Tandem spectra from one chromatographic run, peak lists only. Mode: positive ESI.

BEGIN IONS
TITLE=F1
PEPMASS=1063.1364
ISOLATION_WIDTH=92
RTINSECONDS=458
279.1657 31
360.1597 41
547.2120 57
563.1858 100
581.1642 28
591.1731 74
818.5225 33
829.4779 30
847.3947 37
854.3219 28
854.9418 46
863.3806 28
869.5359 28
887.7943 28
888.3258 44
896.4995 28
900.6619 29
909.4173 30
915.2867 48
1054.6180 34
1055.4482 31
1152.0983 47
END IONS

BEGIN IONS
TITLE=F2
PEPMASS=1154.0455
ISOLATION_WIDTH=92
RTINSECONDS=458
300.1645 19
591.1779 42
591.2071 24
713.0126 18
749.3135 24
822.4228 17
937.8719 16
950.7862 18
1007.4791 19
1012.3438 19
1020.1830 19
1036.5151 17
1073.3080 20
1161.5403 79
1161.5967 20
1161.6565 23
1162.5609 100
1163.5482 40
1163.5697 17
1165.5380 18
1183.5288 25
1195.4673 25
END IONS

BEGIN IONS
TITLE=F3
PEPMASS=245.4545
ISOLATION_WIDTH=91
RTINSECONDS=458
120.0784 36
166.0821 12
182.9576 10
207.0295 8
219.0757 12
223.0607 17
223.9851 9
240.1181 9
247.0714 16
263.1205 55
263.6217 14
267.0689 9
271.1179 13
274.1060 14
279.1570 13
281.0457 9
282.0942 100
282.5949 30
283.0944 10
290.0819 44
290.5829 9
360.1530 13
END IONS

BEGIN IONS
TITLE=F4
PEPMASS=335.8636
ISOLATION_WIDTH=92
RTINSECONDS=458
219.0756 18
247.0706 32
258.8648 7
272.8749 8
281.0467 100
282.0470 21
282.0915 8
283.0443 21
297.0786 68
298.0781 19
299.0696 26
300.8742 8
301.0659 11
301.1361 38
308.0865 12
313.9029 11
355.0633 10
360.1548 49
361.1603 9
371.0939 10
371.3092 7
376.1447 7
END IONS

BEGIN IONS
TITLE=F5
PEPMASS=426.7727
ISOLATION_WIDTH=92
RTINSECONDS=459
159.0885 39
300.1529 80
371.7861 56
377.1572 61
389.1880 48
399.3375 33
400.5075 45
405.1770 51
413.2495 41
414.8012 34
421.3220 44
425.2210 40
430.8863 33
441.7955 76
442.8021 47
445.7932 72
447.7979 38
449.7844 100
458.0940 53
563.2402 46
583.3069 41
712.3446 39
END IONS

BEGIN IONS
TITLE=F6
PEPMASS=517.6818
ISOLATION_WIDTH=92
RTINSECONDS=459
171.0733 4
219.0774 23
247.0728 74
248.0744 7
263.0672 8
279.1674 42
280.1718 7
332.1611 6
360.1563 100
361.1589 17
362.1552 6
376.1491 5
525.2360 81
526.2382 22
527.2338 7
541.2278 15
547.2161 8
END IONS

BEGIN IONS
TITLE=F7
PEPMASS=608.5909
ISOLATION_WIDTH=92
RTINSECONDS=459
157.1304 32
185.1248 36
300.1515 91
377.1664 18
385.2428 45
413.2313 50
549.1950 20
563.2379 32
569.1874 18
579.1578 24
581.2773 100
581.7823 69
585.1595 20
617.3200 64
618.3266 28
749.3207 68
750.3243 30
862.4103 24
977.4303 97
978.4384 51
1048.4601 28
1049.4596 26
END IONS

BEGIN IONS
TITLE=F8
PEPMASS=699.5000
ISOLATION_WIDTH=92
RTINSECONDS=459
120.0789 41
129.0993 50
159.0912 36
177.0995 39
232.1052 35
319.1337 100
429.2645 40
505.2135 50
563.1754 45
583.3187 39
601.1307 36
607.1410 39
617.0963 50
665.1036 36
669.0994 38
685.2635 43
686.2992 63
701.3929 81
734.4293 40
780.4020 53
879.4055 39
980.5200 37
END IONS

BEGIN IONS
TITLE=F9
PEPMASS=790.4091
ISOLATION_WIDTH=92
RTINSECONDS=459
129.0986 65
159.0884 40
427.2104 39
454.2468 39
597.6910 44
601.1255 37
606.2902 40
607.1335 41
623.1268 37
654.8240 100
655.3298 54
655.8326 52
656.3458 35
690.0275 36
722.1363 40
739.7106 36
865.3111 43
902.4745 37
977.4792 36
978.4682 42
1015.4778 40
1108.5574 54
END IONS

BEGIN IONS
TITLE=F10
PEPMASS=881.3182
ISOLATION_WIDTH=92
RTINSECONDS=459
129.0998 60
173.1258 95
201.1201 52
328.1491 37
456.2401 56
484.2330 49
485.2335 40
546.2875 49
583.3035 37
620.3420 37
674.3699 39
676.3705 47
756.4188 47
848.4198 37
881.4313 51
881.7853 40
914.4656 81
916.4301 100
917.4371 53
1041.4768 38
1078.5297 37
1151.5394 40
END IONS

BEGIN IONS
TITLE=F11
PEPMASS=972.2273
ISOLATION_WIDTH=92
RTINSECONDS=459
345.0985 69
465.2785 59
720.7736 59
733.0131 62
756.4539 60
802.3251 74
804.0445 62
817.4604 62
818.3621 69
820.4103 63
834.3648 79
847.4642 64
853.9269 64
862.4125 77
868.3623 84
899.3359 59
905.9654 85
932.4251 100
967.4540 61
996.4958 62
1109.5077 87
1196.4966 83
END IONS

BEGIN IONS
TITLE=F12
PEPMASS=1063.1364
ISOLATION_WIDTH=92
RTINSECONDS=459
173.1279 63
563.1789 100
591.1754 67
768.9075 53
823.4594 54
848.0170 64
861.6606 56
872.3958 56
876.3884 69
878.8454 56
885.5498 56
920.4904 58
925.9139 58
946.6694 65
950.4454 58
955.4396 59
955.9606 59
1020.5397 54
1030.4337 54
1049.4639 55
1097.5981 63
1147.4980 57
END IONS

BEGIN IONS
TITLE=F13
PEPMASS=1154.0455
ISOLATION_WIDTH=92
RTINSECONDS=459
563.2461 37
591.1780 60
825.1557 28
864.8420 44
883.6230 24
888.7130 26
895.0923 26
901.4104 43
911.4499 24
942.3080 26
957.5962 26
960.2076 30
989.8401 59
1005.7280 31
1161.5453 100
1161.5958 36
1162.5297 27
1162.5632 29
1162.5999 40
1165.5272 29
1189.5941 30
1195.5459 24
END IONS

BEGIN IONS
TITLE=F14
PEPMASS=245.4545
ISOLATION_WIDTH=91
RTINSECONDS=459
120.0782 44
149.0219 13
166.0823 13
182.9590 22
205.0826 13
207.0274 16
217.1027 14
219.0757 14
223.0613 35
223.9844 19
247.0714 24
263.1200 45
269.9544 14
271.1196 14
271.9529 14
274.1101 13
279.1560 23
281.0503 19
282.0934 100
282.5988 24
290.0834 43
360.1551 12
END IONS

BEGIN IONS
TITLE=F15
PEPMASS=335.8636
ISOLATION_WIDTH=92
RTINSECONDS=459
130.0622 14
188.0667 15
205.0918 14
247.0715 17
281.0474 100
282.0490 26
283.0451 13
297.0798 79
298.0781 30
299.0692 30
300.1512 46
301.1393 40
308.0845 14
309.1657 55
309.6666 16
311.1636 55
311.6666 14
313.8995 15
328.1391 17
360.1562 41
385.2413 15
413.2374 16
END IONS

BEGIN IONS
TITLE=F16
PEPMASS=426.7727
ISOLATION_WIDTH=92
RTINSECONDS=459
159.0868 40
201.1205 43
205.0943 55
300.1530 76
371.7903 59
377.1691 41
378.8465 42
385.2408 64
399.3444 46
404.7871 68
405.1787 47
413.2332 53
430.8817 50
432.8807 50
441.7972 100
445.7927 70
449.7878 94
467.7976 46
484.2366 52
583.3063 87
712.3481 60
713.3474 48
END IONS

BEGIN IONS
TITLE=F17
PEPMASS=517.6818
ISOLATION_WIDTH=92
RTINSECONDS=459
171.0740 5
219.0779 23
247.0727 77
248.0749 8
263.0660 13
279.1669 45
280.1696 8
332.1600 7
360.1564 100
361.1580 17
362.1560 5
376.1516 8
441.7990 10
445.7928 7
525.2354 79
526.2377 20
527.2367 6
541.2275 21
542.2308 5
547.2130 9
END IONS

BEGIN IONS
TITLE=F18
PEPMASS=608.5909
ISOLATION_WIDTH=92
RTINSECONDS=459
157.1310 5
185.1260 9
201.1211 11
205.0932 9
300.1528 74
301.1582 9
318.1787 10
385.2422 46
386.2423 8
413.2344 53
414.2407 12
579.1631 4
581.2762 5
581.7847 4
617.3266 100
618.3270 35
619.3317 6
639.3098 7
749.3226 9
977.4247 10
END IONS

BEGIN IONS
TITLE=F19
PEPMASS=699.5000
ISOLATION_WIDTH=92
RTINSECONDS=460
300.1526 63
301.1534 21
319.1364 28
368.1615 20
385.2442 32
558.7288 24
563.1849 26
586.3052 25
631.3053 29
658.2804 38
658.7857 29
665.3141 55
677.2633 26
684.3695 26
697.3723 28
701.3853 100
702.3912 28
741.3999 27
780.4062 36
913.4524 31
1107.5106 20
1178.5615 20
END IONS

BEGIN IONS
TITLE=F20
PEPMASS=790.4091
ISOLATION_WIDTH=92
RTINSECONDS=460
129.1004 87
159.0887 50
173.1255 68
187.1430 40
201.1221 45
227.1050 47
279.1321 41
294.1787 48
472.2708 50
594.2618 40
594.6563 40
619.3397 69
654.8273 59
656.6047 45
750.3499 51
766.3258 40
801.3662 41
913.4515 41
977.4860 100
980.4506 45
1107.5212 46
1191.6007 59
END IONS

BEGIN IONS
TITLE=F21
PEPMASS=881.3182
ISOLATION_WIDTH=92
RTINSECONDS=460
173.1270 57
201.1232 51
256.1270 33
456.2391 55
674.5698 40
702.1554 38
712.3344 41
712.3732 33
750.4910 39
769.0446 33
849.9259 36
868.9198 42
878.4288 33
891.4579 39
906.4453 32
914.4393 41
916.4364 100
917.4283 55
1022.4952 41
1151.8313 42
1172.5662 34
1173.6307 43
END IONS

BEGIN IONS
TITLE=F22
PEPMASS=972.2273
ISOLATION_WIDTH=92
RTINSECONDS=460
129.1006 67
656.3636 56
724.0432 53
739.5013 83
758.5844 54
767.3358 67
799.4325 93
810.2684 56
823.9991 57
847.4621 57
864.4505 58
884.3671 59
927.9586 67
937.5276 60
956.3698 61
961.0304 88
969.0062 61
979.5513 82
980.4637 92
983.8992 62
993.3163 100
1192.5979 68
END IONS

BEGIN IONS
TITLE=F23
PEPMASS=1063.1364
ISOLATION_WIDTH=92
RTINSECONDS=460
173.1253 57
204.0875 49
456.2460 65
619.3359 56
780.3434 60
798.7060 50
806.5181 45
843.3530 68
850.5381 51
872.3882 52
874.0338 46
891.4116 47
899.8696 100
900.4540 47
928.5341 48
934.8097 48
957.3720 55
987.5095 49
1020.4240 50
1045.5649 51
1048.4437 44
1110.5970 52
END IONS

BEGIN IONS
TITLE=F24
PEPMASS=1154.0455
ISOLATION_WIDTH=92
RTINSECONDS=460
168.0621 69
621.3249 42
770.2991 44
784.5934 70
809.9697 45
820.5358 58
839.5956 52
851.4845 49
855.4216 86
865.5120 46
879.7603 54
899.3671 88
932.3981 55
975.4695 49
990.2432 57
1047.4164 66
1095.4839 67
1106.8831 68
1142.5315 46
1161.5730 100
1163.5370 58
1184.5099 47
END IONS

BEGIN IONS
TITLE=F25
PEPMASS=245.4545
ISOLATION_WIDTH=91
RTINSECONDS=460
120.0780 54
141.9554 29
149.0210 57
182.9576 61
205.0839 37
207.0272 42
214.9140 27
217.1043 35
223.0610 100
223.9859 48
230.8883 25
246.8595 31
263.1192 70
263.6172 29
267.0609 40
269.9560 41
271.9519 50
279.1563 49
281.0466 51
282.0938 98
282.5962 28
290.0833 39
END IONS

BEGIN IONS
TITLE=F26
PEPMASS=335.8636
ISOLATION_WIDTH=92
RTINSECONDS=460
130.0629 17
146.0564 13
159.0881 13
185.1253 11
188.0674 24
201.1214 9
205.0940 17
281.0479 47
282.0459 13
297.0797 34
298.0791 11
300.1541 65
301.1440 28
309.1657 100
309.6692 33
311.1619 83
311.6650 25
328.1404 27
328.6390 11
360.1560 8
385.2393 22
413.2356 14
END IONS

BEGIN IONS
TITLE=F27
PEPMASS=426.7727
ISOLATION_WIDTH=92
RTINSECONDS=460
201.1198 40
300.1549 100
371.7920 53
385.2355 45
385.8035 41
392.8341 36
399.3419 56
413.2363 84
413.8033 52
429.0817 40
430.2658 35
430.8811 36
441.7959 43
442.7984 40
445.1160 48
445.2937 39
445.7964 57
449.7917 75
458.2532 54
458.7286 37
583.3030 57
712.3433 43
END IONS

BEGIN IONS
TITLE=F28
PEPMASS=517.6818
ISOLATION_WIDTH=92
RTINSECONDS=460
219.0766 25
247.0727 73
248.0763 7
263.0668 17
279.1677 48
280.1708 7
332.1607 6
360.1559 100
361.1576 18
362.1579 6
376.1502 10
441.8002 25
442.7968 8
443.7957 6
445.7919 23
449.7884 7
525.2345 77
526.2380 25
527.2327 7
541.2283 26
542.2346 8
547.2117 8
END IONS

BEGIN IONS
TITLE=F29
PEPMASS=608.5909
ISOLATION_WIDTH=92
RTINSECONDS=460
185.1263 4
201.1198 8
205.0936 8
300.1532 59
301.1546 9
318.1765 8
385.2408 40
386.2436 8
413.2359 51
414.2405 12
617.3273 100
618.3300 34
619.3314 7
639.3056 7
END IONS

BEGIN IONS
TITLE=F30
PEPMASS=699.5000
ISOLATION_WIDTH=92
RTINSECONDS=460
201.1193 19
300.1522 100
385.2372 42
413.2365 47
586.3069 15
604.3207 16
617.3317 29
641.2804 18
655.2756 15
656.2752 15
658.2745 19
661.2825 32
665.3083 63
666.3137 33
671.2518 26
677.2632 18
679.3870 18
683.2639 15
684.3632 16
693.2213 15
701.3865 78
702.3873 15
END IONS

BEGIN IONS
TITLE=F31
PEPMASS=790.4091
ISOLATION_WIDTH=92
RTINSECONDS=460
110.0697 72
120.0804 68
129.1004 95
159.0912 97
187.1406 81
279.1375 100
357.1706 64
472.2745 93
627.1630 87
674.5645 80
706.6219 73
715.7020 73
722.1920 69
724.5395 64
731.1716 64
754.1660 65
795.3435 69
963.5048 71
989.4864 77
998.4766 81
1092.5240 81
1117.0865 76
END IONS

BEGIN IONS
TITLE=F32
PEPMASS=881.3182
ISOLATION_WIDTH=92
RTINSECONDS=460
129.0990 66
147.0727 48
173.1247 74
260.1537 76
484.2402 47
527.3187 59
559.3160 49
656.3660 49
667.3864 44
683.2618 45
697.3086 45
789.4628 52
797.1780 43
891.3807 57
915.4610 56
916.4402 100
917.4520 54
1012.5114 58
1152.3247 50
1172.5664 71
1173.5917 84
1174.5861 46
END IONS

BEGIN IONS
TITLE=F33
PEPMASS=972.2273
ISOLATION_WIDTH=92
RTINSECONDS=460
173.1249 27
677.2515 29
718.6038 25
724.0728 26
760.4980 30
789.4291 28
823.3414 32
826.3889 25
826.4962 27
831.1031 25
834.5517 28
838.9290 32
852.1949 30
935.4957 51
938.4359 39
955.5178 30
956.4514 27
993.3195 100
994.3206 40
1088.5470 28
1108.5659 46
1165.5505 26
END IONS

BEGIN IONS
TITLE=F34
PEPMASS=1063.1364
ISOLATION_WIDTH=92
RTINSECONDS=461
721.7392 22
722.5876 23
730.1128 22
766.2812 23
789.4316 53
789.4699 53
817.7014 24
826.5045 100
870.4929 24
871.8027 24
882.3789 35
891.3762 83
892.3997 56
893.3862 42
901.6041 36
965.4958 31
983.3975 26
1040.5521 38
1058.5143 24
1065.5494 24
1066.5094 22
1151.7909 37
END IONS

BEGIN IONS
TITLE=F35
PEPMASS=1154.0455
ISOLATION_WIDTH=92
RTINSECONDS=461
683.2710 62
863.0013 48
875.4036 38
875.4722 92
878.4832 49
894.3866 44
895.3697 44
899.4227 38
901.4350 66
903.4183 55
928.2487 42
947.4949 40
948.4385 45
967.3635 51
969.0316 57
988.9456 40
1005.6568 41
1015.3980 44
1072.2822 42
1142.5560 50
1162.5602 100
1166.5607 44
END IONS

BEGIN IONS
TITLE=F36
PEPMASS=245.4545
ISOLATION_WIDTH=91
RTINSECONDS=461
137.9620 29
141.9552 50
149.0207 81
182.9586 77
205.0831 44
207.0301 45
208.9395 27
214.9128 37
217.1039 51
223.0613 100
223.9851 67
225.0475 32
230.8881 33
239.0849 28
246.8595 94
267.0594 38
269.9538 49
271.9512 36
279.1556 90
281.0477 54
282.0917 39
287.8858 27
END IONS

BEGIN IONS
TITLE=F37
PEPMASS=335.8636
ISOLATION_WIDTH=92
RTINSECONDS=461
130.0629 18
146.0571 11
159.0882 12
185.1248 11
188.0677 23
201.1207 9
205.0950 19
281.0480 35
282.0465 8
297.0796 20
299.0690 7
300.1531 60
301.1463 19
309.1655 100
309.6691 31
311.1631 68
311.6656 23
328.1373 31
328.6417 10
336.1281 11
385.2423 23
413.2364 17
END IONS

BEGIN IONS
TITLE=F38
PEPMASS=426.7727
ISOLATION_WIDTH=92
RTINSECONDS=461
300.1497 84
371.7941 48
372.8036 37
385.2430 73
386.2502 27
401.7937 24
404.7846 57
413.2336 74
413.2512 34
413.8024 45
417.7977 35
418.8069 31
431.8219 31
439.1922 24
441.7967 94
442.7929 36
443.7979 33
445.2974 37
445.7925 41
446.7954 26
449.7829 100
458.2579 54
END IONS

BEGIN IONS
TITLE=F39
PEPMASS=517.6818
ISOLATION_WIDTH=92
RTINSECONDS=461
219.0778 18
247.0708 56
263.0669 12
279.1671 32
360.1547 73
361.1567 12
371.7914 23
439.8044 13
441.7964 100
442.7979 41
443.7975 29
445.7924 64
446.7907 21
447.7907 12
449.7877 24
459.8081 22
482.8239 17
486.8173 11
525.2344 60
526.2300 19
541.2300 26
566.2568 33
END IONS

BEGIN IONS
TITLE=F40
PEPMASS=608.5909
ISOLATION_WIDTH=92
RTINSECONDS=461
185.1254 4
201.1205 7
205.0944 8
300.1526 59
301.1554 8
318.1774 7
385.2421 37
386.2448 7
413.2363 46
414.2390 9
425.1776 5
617.3265 100
618.3306 31
619.3303 6
639.3070 6
END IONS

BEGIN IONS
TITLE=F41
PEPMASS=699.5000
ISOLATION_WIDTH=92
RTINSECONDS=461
201.1201 25
300.1520 100
385.2423 55
386.2463 14
413.2367 43
586.3084 22
604.3128 13
617.3251 21
631.2980 21
656.2781 18
658.2639 13
661.2808 29
661.3026 14
662.2854 16
665.3117 88
666.3040 38
671.2378 30
677.2521 32
688.3643 14
693.2211 13
701.3897 57
702.3891 16
END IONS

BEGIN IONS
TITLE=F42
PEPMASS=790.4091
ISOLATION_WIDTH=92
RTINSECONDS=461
120.0801 48
129.0976 100
130.0641 49
159.0857 52
199.1062 56
227.0992 59
442.8012 52
623.6138 48
628.2069 82
635.1323 47
655.3417 55
661.6455 52
695.2411 46
712.2355 50
733.3897 49
734.6135 47
789.4326 90
790.4363 49
791.4301 55
929.4543 57
953.4974 54
1097.5508 62
END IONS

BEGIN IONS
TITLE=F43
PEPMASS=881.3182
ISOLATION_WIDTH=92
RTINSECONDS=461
129.0975 35
147.0722 61
330.1416 41
666.6588 39
712.3381 49
729.2866 37
735.0215 41
742.6000 40
774.5048 41
789.4357 100
789.4731 43
794.6015 50
821.4091 39
891.3699 87
891.4003 41
892.4116 47
893.3969 79
902.4590 38
913.4554 57
924.4670 35
998.5289 53
1172.5802 45
END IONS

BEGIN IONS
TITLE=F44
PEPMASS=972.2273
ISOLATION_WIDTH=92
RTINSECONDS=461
441.7960 12
458.1908 21
774.4911 17
785.5748 20
790.4477 22
791.4373 15
826.5027 14
839.0864 14
891.3642 21
892.3819 13
934.4241 16
935.4901 15
956.3284 13
958.4900 14
993.3105 100
994.3017 12
994.3268 24
995.3190 17
996.3134 20
996.4309 14
1009.2844 21
1192.5890 17
END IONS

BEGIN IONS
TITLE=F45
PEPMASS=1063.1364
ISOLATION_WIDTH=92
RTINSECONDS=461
726.6121 8
753.5510 6
780.4888 8
789.4344 66
790.4379 15
790.4773 7
791.4548 9
805.4277 7
806.4135 6
812.4424 7
826.5040 23
827.5060 17
849.5306 9
861.5131 7
891.3842 100
892.3862 31
893.3955 12
907.3551 11
924.9086 10
928.4522 20
930.4614 6
1093.4626 10
END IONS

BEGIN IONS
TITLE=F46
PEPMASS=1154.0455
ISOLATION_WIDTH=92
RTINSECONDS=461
817.6078 61
847.6102 69
894.3517 57
903.5098 57
918.1053 75
944.4678 58
951.5007 55
962.2985 59
964.3406 55
965.9920 59
970.4865 52
973.9174 59
981.8157 56
988.3768 60
988.9133 52
991.2863 74
994.3484 67
998.2399 60
1020.5988 57
1069.4170 62
1121.5088 83
1143.5251 100
END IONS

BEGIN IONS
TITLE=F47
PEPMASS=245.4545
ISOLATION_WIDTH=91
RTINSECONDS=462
137.9613 29
141.9542 36
149.0194 61
182.9579 93
190.9346 26
205.0820 38
207.0275 43
208.9389 26
214.9120 35
217.1031 49
223.0598 100
223.9840 66
230.8850 36
246.8569 74
267.0582 37
269.9550 42
271.9542 30
279.1563 61
281.0474 53
283.6339 41
285.6292 51
287.8866 30
END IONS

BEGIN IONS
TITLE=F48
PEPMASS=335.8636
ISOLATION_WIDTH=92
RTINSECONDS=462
130.0622 16
146.0573 12
159.0880 13
185.1263 12
188.0681 21
201.1207 11
205.0946 19
281.0483 30
282.0507 9
297.0806 22
300.1532 63
301.1454 20
309.1674 100
309.6675 31
311.1642 75
311.6652 20
314.6033 10
328.1389 28
328.6405 9
336.1260 11
385.2398 24
413.2350 17
END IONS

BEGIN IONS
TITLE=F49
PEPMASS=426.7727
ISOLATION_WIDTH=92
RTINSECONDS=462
300.1516 67
359.7909 18
371.7893 29
372.7932 20
385.2400 61
386.2458 18
400.7958 19
404.7887 32
413.2362 100
413.8065 22
414.2407 24
417.7930 16
425.1787 17
425.2090 17
430.2609 24
441.7947 48
442.7939 19
443.7965 18
445.2980 17
445.7907 32
449.7882 48
458.2556 62
END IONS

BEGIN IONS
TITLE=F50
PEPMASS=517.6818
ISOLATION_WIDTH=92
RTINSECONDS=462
219.0764 9
247.0710 28
263.0996 18
279.1659 15
304.1619 16
360.1542 39
362.1689 28
371.7897 21
404.7849 13
439.8015 9
441.7972 83
442.7979 29
443.7971 20
445.7924 60
446.7911 17
447.7900 13
449.7875 22
459.8057 9
482.8234 10
525.2347 26
541.2255 13
566.2557 100
END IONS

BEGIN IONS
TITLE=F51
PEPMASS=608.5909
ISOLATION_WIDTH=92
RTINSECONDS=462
136.0731 4
201.1199 8
205.0945 9
234.1211 8
262.1157 7
263.1032 6
300.1530 56
301.1556 8
318.1775 7
329.1462 9
362.1674 5
385.2420 37
386.2449 7
413.2371 47
414.2392 10
425.1789 10
566.2572 7
590.2564 7
617.3273 100
618.3304 34
619.3318 7
639.3046 6
END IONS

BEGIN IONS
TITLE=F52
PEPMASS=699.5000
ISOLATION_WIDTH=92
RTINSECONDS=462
201.1224 23
215.1347 18
300.1514 92
301.1602 15
385.2415 50
413.2352 53
586.3060 20
604.3168 17
617.3223 22
631.2984 29
632.3124 17
649.3160 16
656.2758 14
661.2850 30
665.3086 100
666.3089 37
667.3047 15
671.2437 32
677.2515 43
678.2526 17
683.2613 17
701.3840 22
END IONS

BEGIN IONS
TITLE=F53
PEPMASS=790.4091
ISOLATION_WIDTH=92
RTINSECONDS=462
120.0789 45
129.0997 68
227.1023 61
472.2839 48
617.6260 42
619.3622 40
628.1966 53
629.2042 49
661.7810 53
695.3435 57
705.5424 41
709.1936 49
710.2076 42
712.3067 38
714.5261 47
715.5883 48
759.3770 40
789.4337 100
790.4495 56
825.3615 41
826.4842 46
881.4482 44
END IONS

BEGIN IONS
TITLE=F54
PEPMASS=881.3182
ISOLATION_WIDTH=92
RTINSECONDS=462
147.0716 18
527.3235 19
679.2235 16
694.5438 21
702.8368 14
728.5354 14
732.5481 13
735.5652 14
789.4355 83
789.4745 26
790.4380 36
806.3308 16
846.3922 14
891.3864 100
892.3730 25
892.4521 13
893.3841 26
907.3587 20
913.4584 35
916.4670 15
928.4558 15
1172.5726 20
END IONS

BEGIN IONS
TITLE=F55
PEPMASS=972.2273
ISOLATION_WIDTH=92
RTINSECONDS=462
430.1849 9
438.2365 8
769.4518 10
787.5981 8
789.4402 10
790.4510 24
805.3967 7
808.4008 8
826.5002 20
830.5540 7
838.4772 7
842.3364 8
882.4116 8
978.9663 10
993.3203 100
994.3182 49
995.3120 16
997.3355 7
1009.2828 19
1010.2834 9
1091.5205 8
1192.5486 9
END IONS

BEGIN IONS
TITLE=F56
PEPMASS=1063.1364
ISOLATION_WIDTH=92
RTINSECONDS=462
637.2761 9
789.4394 100
790.4291 18
790.4647 11
826.4960 16
826.5262 11
827.4999 13
891.3755 96
891.4133 24
891.4603 10
892.3882 25
892.4423 9
907.3497 17
911.3930 9
928.4451 34
929.4572 19
944.4191 10
966.5361 9
980.3443 10
1065.5188 13
1065.5498 11
1066.5629 9
END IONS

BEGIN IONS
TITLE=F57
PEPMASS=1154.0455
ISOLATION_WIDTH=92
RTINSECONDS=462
138.0496 56
628.1948 51
663.2975 53
738.4916 63
778.5475 100
824.4487 66
847.9374 56
857.5049 67
867.4274 83
872.4250 60
873.0812 60
879.4479 57
881.5066 57
899.8895 54
906.3051 69
925.2119 58
928.4375 66
942.3520 71
943.4193 63
947.1132 71
967.4876 60
974.4061 72
END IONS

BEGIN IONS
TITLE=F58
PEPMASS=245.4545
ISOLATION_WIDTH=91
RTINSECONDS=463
120.0782 23
137.9622 25
141.9555 33
149.0202 42
182.9597 54
205.0824 42
207.0286 42
214.9124 26
217.1047 42
223.0615 90
223.9869 48
230.8865 28
246.8575 34
267.0575 25
269.9559 45
271.9537 34
279.1550 47
281.0476 39
283.6319 86
284.1314 24
285.6288 100
286.1310 25
END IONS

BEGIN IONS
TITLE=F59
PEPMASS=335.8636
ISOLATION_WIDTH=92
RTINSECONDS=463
120.0781 9
130.0627 23
146.0569 16
159.0892 13
185.1252 13
188.0674 25
201.1198 10
205.0947 18
281.0475 44
282.0483 12
297.0792 32
299.0680 10
300.1539 65
301.1452 27
309.1657 100
309.6686 32
311.1656 81
311.6648 27
314.6021 17
328.1398 29
385.2394 22
413.2354 18
END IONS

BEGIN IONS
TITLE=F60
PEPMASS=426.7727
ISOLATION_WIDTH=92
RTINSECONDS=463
300.1524 62
371.7936 50
385.2387 68
400.7910 31
404.7862 61
413.2411 83
413.8057 45
414.2447 35
417.7961 34
425.1774 48
430.2649 40
435.8091 32
441.7932 72
442.7985 33
445.1171 31
445.2983 28
445.7915 58
446.7959 28
447.7968 34
449.7886 100
458.2565 98
467.7986 36
END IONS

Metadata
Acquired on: TripleTOF 6600
